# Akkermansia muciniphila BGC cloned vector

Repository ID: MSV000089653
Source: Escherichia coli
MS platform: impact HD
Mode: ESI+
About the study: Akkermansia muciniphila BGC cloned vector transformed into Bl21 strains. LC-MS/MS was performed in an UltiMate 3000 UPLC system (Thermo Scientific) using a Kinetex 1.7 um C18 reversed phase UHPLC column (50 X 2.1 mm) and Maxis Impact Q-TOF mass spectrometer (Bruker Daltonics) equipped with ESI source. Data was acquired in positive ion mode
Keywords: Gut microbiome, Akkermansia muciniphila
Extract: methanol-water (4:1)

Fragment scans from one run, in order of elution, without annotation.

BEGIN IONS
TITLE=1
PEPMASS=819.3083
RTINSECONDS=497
99.0802 4
117.0910 3
133.0846 2
157.1219 4
175.1325 3
409.2691 2
438.2899 3
467.3135 2
467.8140 2
469.9837 2
504.3269 2
505.3295 2
525.3533 2
532.0213 2
605.4106 2
663.4445 2
757.5182 2
771.7809 2
772.0327 3
797.5449 2
815.5502 3
815.8116 3
816.0520 8
816.3005 4
816.5595 3
816.8091 2
817.5630 2
819.3077 100
END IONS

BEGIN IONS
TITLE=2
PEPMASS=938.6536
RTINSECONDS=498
99.0815 3
115.0738 3
117.0918 4
157.1228 4
175.1347 6
186.1260 3
215.1658 2
233.1744 5
291.2178 2
313.1956 3
380.2440 7
438.2919 3
467.3158 4
467.8135 2
496.3306 3
525.3516 4
554.3738 3
554.8801 3
583.3940 2
612.4133 2
621.4221 2
641.4367 3
670.4553 4
699.4746 5
699.9813 3
795.5539 3
934.6486 2
938.6531 100
END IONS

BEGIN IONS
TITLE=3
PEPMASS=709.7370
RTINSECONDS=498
108.0863 4
117.0922 12
137.1072 5
157.1049 4
157.1220 4
175.1331 8
186.1224 5
233.1776 4
273.1888 4
291.2207 4
380.2474 5
409.2696 6
409.7680 4
438.2884 6
447.2908 4
467.3103 6
496.3245 4
525.3478 6
554.3734 4
612.4163 5
641.4352 5
679.4518 4
706.2275 5
706.4868 6
706.7369 7
706.8795 4
707.4889 8
709.7370 100
END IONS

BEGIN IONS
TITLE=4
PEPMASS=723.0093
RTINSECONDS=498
117.0916 32
175.1336 25
186.1261 28
233.1763 20
380.2435 20
380.7469 20
396.9330 23
409.2680 43
415.9356 23
438.2874 40
438.7932 21
467.3092 32
467.8118 21
474.3163 20
496.3280 34
525.3495 21
525.8508 19
554.3712 39
583.3947 35
583.8989 23
612.4154 20
641.4346 29
699.4751 25
720.4889 71
720.7431 94
720.9965 100
721.2469 56
721.4936 48
END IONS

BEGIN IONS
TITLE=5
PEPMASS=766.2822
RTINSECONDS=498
117.0907 92
233.1747 52
380.2473 46
409.2692 66
415.9414 49
416.2720 50
417.2614 64
438.2907 100
446.2870 57
454.9639 46
459.9679 49
460.3033 52
467.3074 50
475.3067 53
518.3435 78
525.3527 62
537.3532 46
562.8743 60
583.3959 55
583.8857 48
649.4360 45
670.4525 46
724.2482 91
724.5032 65
724.7493 47
764.0178 49
764.5176 68
764.7687 83
END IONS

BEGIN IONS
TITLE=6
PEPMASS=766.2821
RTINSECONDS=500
99.0812 57
117.0920 59
157.1237 49
175.1343 70
186.1251 62
380.2509 52
389.2539 41
402.2542 48
409.2710 50
415.9399 43
421.2701 54
438.2924 43
460.2993 48
467.3098 67
493.3246 45
496.8300 48
504.3266 43
513.0189 60
518.0128 45
518.3457 47
525.3516 45
533.3448 41
591.3892 52
612.4148 49
724.2455 50
724.4952 64
764.5286 45
764.7720 100
END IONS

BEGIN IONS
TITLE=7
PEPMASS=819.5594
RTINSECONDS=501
99.0815 2
115.0746 2
117.0920 4
157.1223 3
175.1342 4
233.1776 2
496.3311 2
525.3526 3
548.3572 2
600.7301 2
605.4049 2
612.4139 3
642.4338 2
771.5229 2
772.0256 2
772.2745 3
772.7826 2
781.5314 2
782.7859 3
783.0397 2
805.2897 2
815.8064 4
816.0576 5
816.3084 6
816.5463 2
816.8259 2
817.0578 2
819.5599 100
END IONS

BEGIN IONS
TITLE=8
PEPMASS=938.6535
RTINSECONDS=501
99.0804 2
117.0912 5
175.1313 3
351.2272 2
380.2489 2
409.2648 2
409.7683 2
438.2824 3
438.7888 3
447.2815 2
467.3119 4
496.3321 5
497.3388 2
525.3430 2
525.8478 3
554.3699 2
554.8689 3
583.3929 3
612.4111 6
612.9267 2
670.4578 3
795.5496 2
853.5753 4
911.6238 2
934.6520 2
934.9744 3
936.6283 2
938.6511 100
END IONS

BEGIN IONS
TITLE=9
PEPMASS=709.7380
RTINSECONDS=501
81.0317 4
108.0870 6
117.0908 8
137.1070 4
175.1310 7
186.1242 5
215.1440 4
233.1768 5
313.2026 4
371.2392 4
380.2480 5
409.2680 5
438.2875 7
447.2935 6
467.3098 7
496.3347 4
496.8315 4
525.3461 6
554.3702 6
554.8852 4
612.4173 4
670.4678 4
706.2240 4
706.4825 4
706.7374 6
706.9930 4
707.4913 5
709.7390 100
END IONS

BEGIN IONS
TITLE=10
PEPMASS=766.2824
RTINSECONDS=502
99.0809 64
108.0865 57
117.0910 100
157.1214 56
175.1328 89
351.2248 55
380.2471 65
409.2635 59
438.2856 55
446.2867 49
454.9688 57
459.9669 85
467.3083 49
469.3115 52
474.3154 62
479.3087 51
496.3300 86
498.6610 54
518.0155 51
525.3506 59
554.3741 50
583.3958 63
620.4148 68
670.4554 48
724.2515 71
724.7596 63
764.5198 90
764.7731 72
END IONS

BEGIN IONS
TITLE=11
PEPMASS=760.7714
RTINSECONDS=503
117.0916 2
175.1326 2
186.1241 2
233.1742 2
380.2474 2
409.2702 2
415.9388 2
438.2871 2
438.7928 2
467.3107 3
484.3180 2
496.3309 2
525.3539 2
554.3713 3
583.3998 2
598.3945 2
612.4205 2
641.4349 2
656.9506 2
723.9959 1
724.2444 3
757.0184 2
757.2670 5
757.5160 6
757.7648 6
758.0219 3
758.2695 2
760.7711 100
END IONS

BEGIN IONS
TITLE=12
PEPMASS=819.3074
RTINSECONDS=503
117.0915 4
175.1343 2
233.1754 2
435.2815 2
438.2896 2
438.7953 2
460.3063 3
467.3129 3
496.3330 2
508.6632 2
554.3776 3
612.4246 2
641.4357 2
670.4530 2
757.5079 2
771.7713 2
772.0268 2
772.2860 3
772.5312 2
797.5421 2
808.5598 2
815.5561 2
815.8099 3
816.0526 8
816.3071 4
816.5527 4
816.8125 2
819.3094 100
END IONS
